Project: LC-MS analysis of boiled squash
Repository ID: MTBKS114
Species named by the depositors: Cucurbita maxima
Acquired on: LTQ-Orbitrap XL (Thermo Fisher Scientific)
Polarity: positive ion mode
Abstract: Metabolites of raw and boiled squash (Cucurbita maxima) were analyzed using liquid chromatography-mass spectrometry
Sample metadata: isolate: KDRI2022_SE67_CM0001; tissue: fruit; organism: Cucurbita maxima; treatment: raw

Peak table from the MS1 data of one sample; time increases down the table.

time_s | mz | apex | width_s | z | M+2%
11 | 173.030 | 5.2e5 | 30 | - | -
25 | 158.961 | 3.4e5 | 32 | - | -
32 | 235.174 | 1.1e5 | 19 | - | -
41 | 235.175 | 1.7e5 | 27 | - | -
42 | 173.030 | 4.3e5 | 28 | - | -
53 | 158.961 | 3.4e5 | 19 | - | -
56 | 143.040 | 2.0e5 | 9 | - | -
58 | 132.004 | 5.7e5 | 57 | - | -
71 | 143.040 | 2.2e5 | 14 | - | -
72 | 158.961 | 3.7e5 | 18 | - | -
78 | 235.175 | 1.1e5 | 32 | - | -
80 | 158.961 | 3.5e5 | 36 | 1 | -
80 | 143.040 | 1.9e5 | 74 | - | -
114 | 132.004 | 3.6e5 | 9 | - | -
114 | 235.175 | 1.4e5 | 55 | - | -
117 | 158.961 | 3.3e5 | 9 | - | -
124 | 132.004 | 3.5e5 | 9 | - | -
126 | 235.174 | 8.9e4 | 27 | - | -
128 | 235.184 | 1.4e5 | 85 | - | -
131 | 158.003 | 6.0e5 | 18 | - | -
139 | 158.961 | 2.9e5 | 14 | - | -
140 | 141.959 | 1.2e5 | 88 | - | -
144 | 132.004 | 3.1e5 | 18 | - | -
144 | 158.961 | 2.9e5 | 74 | - | -
148 | 158.003 | 5.5e5 | 60 | - | -
155 | 132.004 | 2.7e5 | 9 | - | -
171 | 141.959 | 1.3e5 | 36 | - | -
182 | 235.176 | 1.6e5 | 15 | - | -
195 | 141.959 | 1.2e5 | 96 | - | -
197 | 235.176 | 8.9e4 | 16 | - | -
200 | 179.064 | 8.3e4 | 45 | - | -
204 | 158.003 | 4.1e5 | 14 | - | -
211 | 102.091 | 1.4e5 | 71 | - | -
213 | 436.342 | 1.0e5 | 182 | - | -
215 | 179.064 | 7.7e4 | 14 | - | -
220 | 158.003 | 3.9e5 | 20 | - | -
222 | 235.175 | 7.1e4 | 25 | - | -
227 | 235.185 | 1.3e5 | 90 | - | -
238 | 158.003 | 4.0e5 | 15 | - | -
242 | 129.139 | 3.6e5 | 7 | - | -
